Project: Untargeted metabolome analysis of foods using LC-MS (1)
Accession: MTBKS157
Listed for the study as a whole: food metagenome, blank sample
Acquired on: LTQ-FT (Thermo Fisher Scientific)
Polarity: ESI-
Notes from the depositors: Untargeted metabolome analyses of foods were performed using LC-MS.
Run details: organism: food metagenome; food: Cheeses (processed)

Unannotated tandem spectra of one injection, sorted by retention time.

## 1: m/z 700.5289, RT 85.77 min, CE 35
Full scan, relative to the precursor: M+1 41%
> [436.4377 999]
> [279.3361 540]
> [280.3476 498]
> [418.4199 204]
> [437.3528 82]
> [435.7357 66]
> [684.7696 30]
> [255.2369 30]
> [654.5883 28]
> [438.7535 23]
> [682.3478 23]
> [683.4357 20]

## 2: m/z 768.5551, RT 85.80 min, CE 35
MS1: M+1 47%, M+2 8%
> [305.2935 999]
> [283.2985 391]
> [306.3325 290]
> [480.3422 160]
> [307.3058 46]
> [484.2745 25]
> [481.4520 22]
> [751.5231 22]

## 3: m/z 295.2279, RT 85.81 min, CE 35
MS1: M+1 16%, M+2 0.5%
> [185.0530 999]
> [277.2999 967]
> [171.0136 54]
> [223.2306 24]

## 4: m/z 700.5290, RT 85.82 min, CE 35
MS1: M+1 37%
> [281.2776 999]
> [436.3365 241]
> [279.2451 133]
> [280.3234 125]
> [418.4421 71]
> [437.3878 43]

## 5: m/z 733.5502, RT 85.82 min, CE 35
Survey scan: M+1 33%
> [673.6100 999]
> [672.8931 211]
> [645.3730 59]
> [283.3267 28]
> [646.5369 22]

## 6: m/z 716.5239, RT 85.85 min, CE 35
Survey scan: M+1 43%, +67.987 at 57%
> [253.2802 999]
> [255.3054 668]
> [283.2990 424]
> [452.3687 302]
> [480.5096 120]
> [478.4197 111]
> [460.3374 20]

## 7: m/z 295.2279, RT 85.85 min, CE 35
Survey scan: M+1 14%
> [277.3225 999]
> [185.1428 991]
> [171.0586 46]
> [183.1275 25]

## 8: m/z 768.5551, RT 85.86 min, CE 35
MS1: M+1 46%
> [305.2849 999]
> [283.2473 452]
> [306.3561 216]
> [480.3909 120]
> [284.3048 62]
> [481.3417 45]

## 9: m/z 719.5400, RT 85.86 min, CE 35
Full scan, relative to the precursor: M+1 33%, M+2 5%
> [659.6730 999]
> [282.3074 48]
> [283.3181 33]
> [255.2906 32]
> [254.3165 24]
> [253.2428 23]

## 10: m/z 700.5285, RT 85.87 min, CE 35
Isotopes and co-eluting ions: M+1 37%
> [436.3267 999]
> [280.2440 535]
> [279.2308 517]
> [418.3348 241]
> [437.3647 114]
> [349.1948 37]
> [417.3902 35]
> [616.4294 32]
> [682.3404 24]
> [625.7692 23]
> [316.2418 22]

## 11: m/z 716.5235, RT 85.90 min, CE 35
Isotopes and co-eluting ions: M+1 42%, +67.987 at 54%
> [281.2866 999]
> [253.2987 490]
> [255.2665 381]
> [452.4026 150]
> [480.4337 128]
> [478.3859 68]
> [279.2547 21]

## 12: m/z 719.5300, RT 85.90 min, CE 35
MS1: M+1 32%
> [659.5745 999]
> [282.2632 61]
> [255.2442 33]
> [283.3059 27]
> [281.3516 21]

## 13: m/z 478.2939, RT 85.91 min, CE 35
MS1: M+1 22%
> [281.2884 999]

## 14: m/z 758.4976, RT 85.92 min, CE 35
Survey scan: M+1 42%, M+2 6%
> [671.4172 999]
> [391.3416 195]
> [255.2693 87]
> [409.3294 59]
> [415.3030 59]
> [279.1811 36]
> [281.2767 35]
> [417.1428 30]
> [389.4249 22]

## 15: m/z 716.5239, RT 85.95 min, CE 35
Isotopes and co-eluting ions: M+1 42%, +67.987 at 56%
> [281.3353 999]
> [253.2223 544]
> [255.2717 436]
> [480.4046 125]
> [452.3867 111]
> [478.4861 38]

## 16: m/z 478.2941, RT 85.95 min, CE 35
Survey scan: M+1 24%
> [281.2795 999]

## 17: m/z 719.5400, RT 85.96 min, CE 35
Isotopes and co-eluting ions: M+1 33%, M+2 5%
> [659.5842 999]
> [282.3244 46]
> [281.3524 31]
> [283.3499 30]
> [253.1513 24]

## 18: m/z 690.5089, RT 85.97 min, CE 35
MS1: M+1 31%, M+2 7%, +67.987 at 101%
> [227.1962 999]
> [452.3678 279]
> [480.3729 279]
> [654.5516 46]
> [462.5090 32]
> [196.1871 28]
> [426.1804 23]
> [424.2673 21]

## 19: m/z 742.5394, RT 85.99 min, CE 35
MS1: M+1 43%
> [281.2940 999]
> [279.2219 137]
> [478.4548 115]
> [283.3508 44]

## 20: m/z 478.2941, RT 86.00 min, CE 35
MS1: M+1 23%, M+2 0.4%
> [281.2699 999]

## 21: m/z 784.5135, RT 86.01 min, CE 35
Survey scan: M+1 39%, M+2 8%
> [697.3955 999]
> [454.3126 132]
> [417.2989 120]
> [281.2621 56]
> [435.2643 52]
> [415.2186 46]
> [419.4112 46]
> [283.2369 37]
> [716.4120 37]
> [279.3006 35]
> [748.4870 30]

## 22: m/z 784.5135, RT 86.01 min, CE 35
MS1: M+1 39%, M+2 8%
> [697.4413 999]
> [698.5419 428]
> [417.3555 111]
> [454.1770 68]
> [281.2696 61]
> [415.2505 42]
> [455.1963 39]
> [419.3025 36]
> [435.4496 33]
> [279.3441 29]
> [416.4738 29]

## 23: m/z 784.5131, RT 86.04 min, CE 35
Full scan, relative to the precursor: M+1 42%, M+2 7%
> [697.4045 999]
> [417.3309 121]
> [454.2130 118]
> [281.2637 56]
> [415.3519 41]
> [435.4986 36]
> [419.3232 32]
> [716.4376 28]
> [279.2983 28]

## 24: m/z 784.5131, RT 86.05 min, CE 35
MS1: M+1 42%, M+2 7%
> [697.4546 999]
> [698.5715 629]
> [417.3573 102]
> [455.2894 62]
> [454.1857 62]
> [419.3667 55]
> [418.3611 47]
> [415.2752 44]
> [435.3469 31]
> [283.3436 27]
> [749.6874 24]
> [413.3163 22]
> [282.2711 21]

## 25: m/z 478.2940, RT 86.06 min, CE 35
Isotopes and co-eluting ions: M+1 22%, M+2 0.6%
> [281.3060 999]
> [282.2931 899]
> [214.0790 29]

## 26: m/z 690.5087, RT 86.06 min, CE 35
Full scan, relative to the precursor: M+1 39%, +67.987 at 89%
> [255.3160 999]
> [227.2816 411]
> [452.4171 137]
> [480.5045 72]
> [654.4137 42]
> [434.4905 31]
> [282.8107 23]
> [628.5023 21]

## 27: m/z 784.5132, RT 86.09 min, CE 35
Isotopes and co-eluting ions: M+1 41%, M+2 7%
> [697.3718 999]
> [417.3652 113]
> [454.3006 78]
> [415.3096 42]
> [419.3561 38]
> [435.4172 36]
> [279.3160 34]

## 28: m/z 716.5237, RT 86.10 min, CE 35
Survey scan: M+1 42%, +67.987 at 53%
> [281.3111 999]
> [253.2432 534]
> [255.2850 433]
> [283.3163 236]
> [452.3441 151]
> [282.3096 128]
> [254.3059 81]
> [480.4315 70]
> [478.3671 26]
> [481.3495 25]

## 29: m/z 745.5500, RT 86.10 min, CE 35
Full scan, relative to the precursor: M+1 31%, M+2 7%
> [685.6060 999]
> [282.3459 94]
> [281.1348 54]

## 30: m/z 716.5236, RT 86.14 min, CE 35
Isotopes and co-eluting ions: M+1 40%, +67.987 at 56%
> [281.2705 999]
> [253.2406 585]
> [255.2670 498]
> [283.3059 282]
> [282.2532 189]
> [452.3624 144]
> [480.3849 94]
> [254.2371 85]
> [256.2809 73]
> [478.2988 47]

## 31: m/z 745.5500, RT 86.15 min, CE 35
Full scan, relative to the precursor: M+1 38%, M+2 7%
> [685.6057 999]
> [282.3320 69]
> [283.3287 39]
> [284.2830 31]

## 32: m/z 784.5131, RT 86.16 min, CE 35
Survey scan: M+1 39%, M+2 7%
> [697.4513 999]
> [698.4529 453]
> [417.2499 121]
> [281.3395 57]
> [419.4303 39]
> [435.4091 32]
> [454.2109 31]
> [415.2045 30]
> [716.5327 28]
> [418.2830 22]
> [279.2853 21]

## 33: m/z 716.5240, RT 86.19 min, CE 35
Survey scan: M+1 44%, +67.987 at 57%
> [281.2897 999]
> [253.2619 583]
> [283.3114 228]
> [452.3339 155]
> [282.3413 146]
> [480.3553 106]
> [478.4352 43]
> [462.4803 20]

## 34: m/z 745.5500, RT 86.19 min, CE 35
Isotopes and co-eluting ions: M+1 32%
> [685.6268 999]
> [282.3125 102]
> [281.2819 98]

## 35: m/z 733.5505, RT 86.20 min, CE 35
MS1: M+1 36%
> [673.6431 999]
> [672.8785 163]
> [645.5803 53]

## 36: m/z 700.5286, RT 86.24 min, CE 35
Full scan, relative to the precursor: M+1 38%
> [281.2738 999]
> [436.4537 266]
> [279.2837 115]
> [280.2285 72]
> [418.3817 46]
> [437.4822 33]

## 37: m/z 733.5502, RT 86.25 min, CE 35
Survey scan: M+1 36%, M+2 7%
> [673.6412 999]
> [672.8683 138]
> [645.4741 39]

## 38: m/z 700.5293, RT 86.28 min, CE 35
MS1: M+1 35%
> [281.1440 999]
> [436.4006 219]
> [279.1860 88]
> [418.4848 49]
> [437.3755 33]
> [654.4298 27]

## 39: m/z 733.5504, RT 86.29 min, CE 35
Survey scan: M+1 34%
> [673.5001 999]
> [645.3937 60]
> [671.8196 21]

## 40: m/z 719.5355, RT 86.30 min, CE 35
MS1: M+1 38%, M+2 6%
> [659.5724 999]
> [660.6807 543]
